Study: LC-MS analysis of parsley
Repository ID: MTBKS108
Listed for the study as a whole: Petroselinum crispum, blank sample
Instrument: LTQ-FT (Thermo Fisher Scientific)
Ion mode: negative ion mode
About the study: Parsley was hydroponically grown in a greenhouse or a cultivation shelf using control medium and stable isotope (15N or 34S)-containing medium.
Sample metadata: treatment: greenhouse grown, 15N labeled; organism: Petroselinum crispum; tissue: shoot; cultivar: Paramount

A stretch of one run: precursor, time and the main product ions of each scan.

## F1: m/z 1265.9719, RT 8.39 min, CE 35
mass = [1005.8995, 1105.9713, 1195.1710]
relInt = [46, 100, 8]

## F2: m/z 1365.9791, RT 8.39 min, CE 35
mass = [1105.7498, 1205.9626, 1303.4236]
relInt = [8, 100, 8]

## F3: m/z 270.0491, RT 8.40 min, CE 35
mass = [147.8096, 149.1591, 150.0479, 151.1308, 158.0763, 160.0857, 171.1681, 179.9024, 181.9542, 183.0269, 186.0602, 197.1123, 197.9111, 201.0760, 203.0795, 207.2137, 212.9704, 223.0150, 223.9799, 226.0441, 227.0470, 239.2645, 242.2968, 243.2663, 251.3067, 252.0991, 252.9816]
relInt = [5, 5, 12, 5, 21, 8, 11, 5, 10, 20, 16, 6, 4, 20, 13, 8, 20, 14, 61, 100, 19, 11, 7, 9, 13, 16, 7]

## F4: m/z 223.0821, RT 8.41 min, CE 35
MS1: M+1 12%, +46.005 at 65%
mass = [150.9566, 153.0214, 165.0097, 179.0432, 181.0094, 194.1844, 194.9866, 206.9880]
relInt = [16, 9, 8, 100, 29, 6, 9, 67]

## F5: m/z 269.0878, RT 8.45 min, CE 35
mass = [117.0387, 149.0897, 151.0055, 159.1703, 182.8989, 185.0231, 197.1485, 201.0616, 223.0654, 224.1808, 225.1418, 226.0969, 227.1275, 228.2008, 241.2942, 251.0019]
relInt = [4, 24, 13, 7, 23, 4, 3, 24, 98, 10, 100, 5, 21, 7, 7, 17]

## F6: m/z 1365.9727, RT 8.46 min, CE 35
mass = [1205.4897, 1206.1464, 1345.7386]
relInt = [100, 25, 36]

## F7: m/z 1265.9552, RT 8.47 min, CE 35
mass = [1106.0463, 1182.1357]
relInt = [100, 10]

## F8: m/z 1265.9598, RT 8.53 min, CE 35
mass = [1006.0417, 1106.0779]
relInt = [100, 94]

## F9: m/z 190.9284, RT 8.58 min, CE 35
mass = [85.0759, 92.9579, 111.0683, 126.8893, 146.8498, 171.0744, 173.0667]
relInt = [6, 6, 3, 6, 100, 3, 10]

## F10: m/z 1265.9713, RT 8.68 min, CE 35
mass = [1105.8724]
relInt = [100]

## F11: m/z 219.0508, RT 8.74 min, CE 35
mass = [113.0491, 130.8979, 132.9939, 148.9571, 157.0947, 172.9865, 174.8984, 183.0005, 191.1165, 191.7980, 201.0646, 203.1122]
relInt = [5, 9, 6, 11, 5, 100, 57, 4, 14, 4, 12, 15]

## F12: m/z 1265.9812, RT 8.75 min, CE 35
mass = [906.0658, 1005.8026, 1105.9705]
relInt = [21, 7, 100]

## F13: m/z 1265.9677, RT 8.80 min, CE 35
mass = [905.9110, 1105.9050, 1246.9592, 1247.7126]
relInt = [11, 100, 5, 5]

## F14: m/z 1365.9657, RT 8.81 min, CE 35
mass = [1006.0455, 1106.0179, 1205.8357, 1228.9336]
relInt = [13, 43, 100, 17]

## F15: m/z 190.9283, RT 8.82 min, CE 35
mass = [85.0453, 127.0630, 146.8997, 170.8802, 173.0954]
relInt = [5, 7, 100, 3, 7]

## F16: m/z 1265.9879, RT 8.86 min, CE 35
mass = [906.3007, 1006.0260, 1105.8367, 1106.4432, 1234.4601, 1245.9634]
relInt = [6, 33, 100, 6, 30, 12]

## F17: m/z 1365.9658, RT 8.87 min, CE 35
mass = [1106.1887, 1206.1941]
relInt = [52, 100]

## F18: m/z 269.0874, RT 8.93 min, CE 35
mass = [149.0492, 151.0750, 159.1203, 181.1960, 183.0482, 196.9607, 201.0936, 202.1183, 222.9470, 224.2503, 225.0793, 225.9552, 227.1346, 241.2017, 250.9795]
relInt = [30, 17, 7, 14, 12, 11, 17, 4, 100, 12, 82, 15, 28, 16, 21]

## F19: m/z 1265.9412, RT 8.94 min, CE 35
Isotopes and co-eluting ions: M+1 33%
mass = [469.9776, 906.0859, 1005.0797, 1053.8430, 1105.8066, 1106.5048, 1265.9485]
relInt = [9, 15, 14, 12, 100, 17, 11]

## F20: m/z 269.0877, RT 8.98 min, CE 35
mass = [149.1432, 150.8746, 159.0658, 180.9644, 183.0383, 196.9510, 200.8389, 222.9943, 225.0037, 226.2403, 227.1372, 250.9685]
relInt = [22, 9, 16, 6, 15, 8, 19, 98, 100, 8, 10, 16]

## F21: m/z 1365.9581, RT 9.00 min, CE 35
mass = [1153.4608, 1205.9872]
relInt = [7, 100]

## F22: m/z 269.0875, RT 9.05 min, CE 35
mass = [107.0229, 149.0070, 151.0567, 159.1251, 169.1219, 181.0261, 183.1898, 184.9922, 197.1255, 201.0267, 223.0145, 225.0315, 226.1434, 226.9902, 241.1193, 250.8593]
relInt = [4, 31, 15, 5, 3, 14, 15, 4, 4, 26, 100, 73, 16, 10, 9, 10]

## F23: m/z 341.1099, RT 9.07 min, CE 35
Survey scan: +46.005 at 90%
mass = [112.9443, 130.9148, 179.1485, 183.2275, 212.0775, 229.1860, 249.2791, 283.3118, 294.9099, 296.7934, 297.8616, 299.9705, 305.0589, 313.0554, 322.8981]
relInt = [14, 5, 40, 4, 10, 20, 4, 32, 75, 100, 4, 10, 4, 19, 95]

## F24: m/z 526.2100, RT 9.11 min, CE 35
mass = [437.8253, 479.7335, 482.6519, 502.9803, 503.6912, 504.9127, 508.1476]
relInt = [100, 31, 24, 50, 44, 47, 67]

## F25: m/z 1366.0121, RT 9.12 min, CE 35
mass = [1005.5699, 1105.8959, 1205.7712, 1298.1632, 1342.3209]
relInt = [23, 8, 100, 47, 8]

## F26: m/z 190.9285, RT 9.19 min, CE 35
mass = [85.0752, 126.9601, 146.8522, 171.0862, 173.1132]
relInt = [5, 6, 100, 6, 8]

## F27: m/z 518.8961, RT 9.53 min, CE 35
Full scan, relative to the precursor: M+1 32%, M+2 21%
mass = [273.0035, 274.0065, 275.0395, 288.9439, 289.9431, 291.0709, 402.9504, 404.0646, 404.8884]
relInt = [6, 4, 7, 12, 4, 7, 68, 76, 100]

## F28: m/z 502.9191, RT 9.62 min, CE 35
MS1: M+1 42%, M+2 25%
mass = [272.9831, 274.0073, 275.0229, 386.8669, 388.0881, 388.9870]
relInt = [30, 10, 33, 35, 26, 100]

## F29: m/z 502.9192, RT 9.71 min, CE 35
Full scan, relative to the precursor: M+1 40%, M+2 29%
mass = [159.0644, 273.0243, 274.1001, 274.9918, 386.9004, 388.1175, 389.0039]
relInt = [3, 39, 17, 34, 39, 48, 100]

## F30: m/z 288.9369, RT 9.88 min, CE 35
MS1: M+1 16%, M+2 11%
mass = [158.9472, 174.8974, 244.9061]
relInt = [10, 100, 25]
